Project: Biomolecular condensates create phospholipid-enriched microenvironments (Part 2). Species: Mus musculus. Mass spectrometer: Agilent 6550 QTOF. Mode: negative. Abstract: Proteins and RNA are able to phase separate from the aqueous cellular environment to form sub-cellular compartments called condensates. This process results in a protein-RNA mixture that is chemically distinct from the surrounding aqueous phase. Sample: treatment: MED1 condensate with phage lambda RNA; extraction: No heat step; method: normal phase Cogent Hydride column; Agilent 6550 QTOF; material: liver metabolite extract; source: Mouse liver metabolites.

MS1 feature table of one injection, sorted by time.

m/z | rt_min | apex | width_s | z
247.941 | 9.58 | 2.8e4 | 36 | -
331.072 | 9.58 | 2.3e4 | 6 | -
338.008 | 9.58 | 1.9e4 | 21 | -
373.009 | 9.58 | 1.6e4 | 32 | -
234.994 | 9.58 | 1.5e4 | 38 | -
349.923 | 9.58 | 1.2e4 | 6 | -
258.922 | 9.60 | 2.2e4 | 12 | -
544.948 | 9.60 | 1.7e4 | 12 | -
235.923 | 9.60 | 1.4e4 | 30 | -
473.027 | 9.60 | 1.3e4 | 7 | -
169.018 | 9.61 | 3.9e4 | 119 | -
350.915 | 9.61 | 3.6e4 | 12 | -
243.088 | 9.61 | 3.5e4 | 6 | -
430.835 | 9.61 | 2.4e4 | 8 | -
293.177 | 9.61 | 2.1e4 | 32 | -
247.058 | 9.61 | 2.1e4 | 10 | -
352.858 | 9.61 | 2.0e4 | 9 | -
260.956 | 9.61 | 2.0e4 | 39 | -
335.902 | 9.61 | 1.7e4 | 10 | -
370.061 | 9.61 | 1.6e4 | 28 | -
331.022 | 9.61 | 1.3e4 | 8 | -
413.020 | 9.61 | 1.2e4 | 27 | -
208.935 | 9.61 | 1.2e4 | 8 | -
412.826 | 9.61 | 1.2e4 | 5 | -
272.927 | 9.61 | 1.2e4 | 7 | -
157.062 | 9.63 | 3.3e4 | 9 | -
176.057 | 9.63 | 2.1e4 | 30 | -
157.006 | 9.63 | 2.0e4 | 5 | -
252.015 | 9.63 | 1.8e4 | 40 | -
474.842 | 9.63 | 1.5e4 | 5 | -
289.271 | 9.63 | 1.4e4 | 8 | -
238.984 | 9.63 | 1.4e4 | 32 | -
272.884 | 9.63 | 1.3e4 | 27 | -
396.866 | 9.63 | 1.3e4 | 4 | -
320.991 | 9.63 | 1.2e4 | 13 | -
259.003 | 9.63 | 1.2e4 | 30 | -
408.998 | 9.63 | 1.0e4 | 28 | -
346.014 | 9.66 | 1.3e4 | 4 | -
513.115 | 9.70 | 4.5e4 | 7 | -
348.088 | 9.70 | 2.2e4 | 5 | -
303.189 | 9.75 | 3.1e4 | 10 | -
659.079 | 9.75 | 2.3e4 | 11 | -
205.035 | 9.78 | 3.0e4 | 6 | -
366.044 | 9.79 | 4.2e4 | 9 | -
288.066 | 9.79 | 3.2e4 | 7 | -
118.993 | 9.81 | 1.8e4 | 8 | -
410.048 | 9.81 | 1.4e4 | 4 | -
328.058 | 9.83 | 1.8e4 | 5 | -
309.002 | 9.83 | 1.4e4 | 4 | -
651.114 | 9.85 | 4.3e4 | 9 | -
635.142 | 9.85 | 3.1e4 | 9 | -
130.993 | 9.85 | 1.8e4 | 6 | -
326.993 | 9.85 | 1.4e4 | 5 | -
294.890 | 9.86 | 2.5e4 | 4 | -
321.039 | 9.86 | 2.2e4 | 5 | -
247.941 | 9.86 | 1.9e4 | 4 | -
171.074 | 9.86 | 1.7e4 | 4 | -
156.999 | 9.86 | 1.6e4 | 4 | -
294.993 | 9.88 | 3.6e4 | 6 | -
173.006 | 9.88 | 3.1e4 | 6 | -
293.891 | 9.88 | 3.0e4 | 10 | -
359.039 | 9.88 | 2.5e4 | 4 | -
488.028 | 9.88 | 2.2e4 | 4 | -
250.989 | 9.88 | 2.0e4 | 4 | -
156.004 | 9.88 | 2.0e4 | 6 | -
361.001 | 9.88 | 2.0e4 | 4 | -
340.044 | 9.88 | 1.9e4 | 4 | -
353.998 | 9.88 | 1.9e4 | 6 | -
244.988 | 9.88 | 1.8e4 | 8 | -
264.074 | 9.88 | 1.7e4 | 5 | -
322.035 | 9.88 | 1.6e4 | 4 | -
203.067 | 9.89 | 4.3e4 | 9 | -
341.003 | 9.89 | 3.3e4 | 15 | -
176.936 | 9.89 | 2.9e4 | 11 | -
636.120 | 9.91 | 2.7e4 | 4 | -
102.056 | 9.93 | 4.1e4 | 6 | -
447.036 | 9.94 | 2.5e4 | 7 | -
252.915 | 9.96 | 3.7e4 | 12 | -
621.133 | 9.96 | 3.6e4 | 5 | -
329.039 | 9.96 | 3.6e4 | 8 | -
271.057 | 9.96 | 3.4e4 | 4 | -
313.065 | 9.96 | 2.4e4 | 5 | -
294.091 | 9.98 | 4.2e4 | 10 | -
435.068 | 9.98 | 3.5e4 | 4 | -
123.044 | 9.98 | 3.2e4 | 9 | -
104.035 | 9.99 | 2.9e4 | 4 | -
620.150 | 10.01 | 3.9e4 | 16 | -
638.109 | 10.04 | 3.4e4 | 9 | -
144.547 | 10.04 | 2.5e4 | 6 | -
603.188 | 10.06 | 3.5e4 | 7 | -
288.302 | 10.08 | 4.4e4 | 7 | -
272.089 | 10.08 | 3.1e4 | 11 | -
202.120 | 10.09 | 3.9e4 | 9 | -
314.997 | 10.16 | 4.0e4 | 4 | -
203.068 | 10.16 | 3.1e4 | 4 | -
184.028 | 10.16 | 3.1e4 | 4 | -
242.987 | 10.16 | 2.1e4 | 4 | -
218.078 | 10.18 | 2.6e4 | 4 | -
171.500 | 10.19 | 4.3e4 | 4 | -
252.915 | 10.19 | 2.6e4 | 5 | -
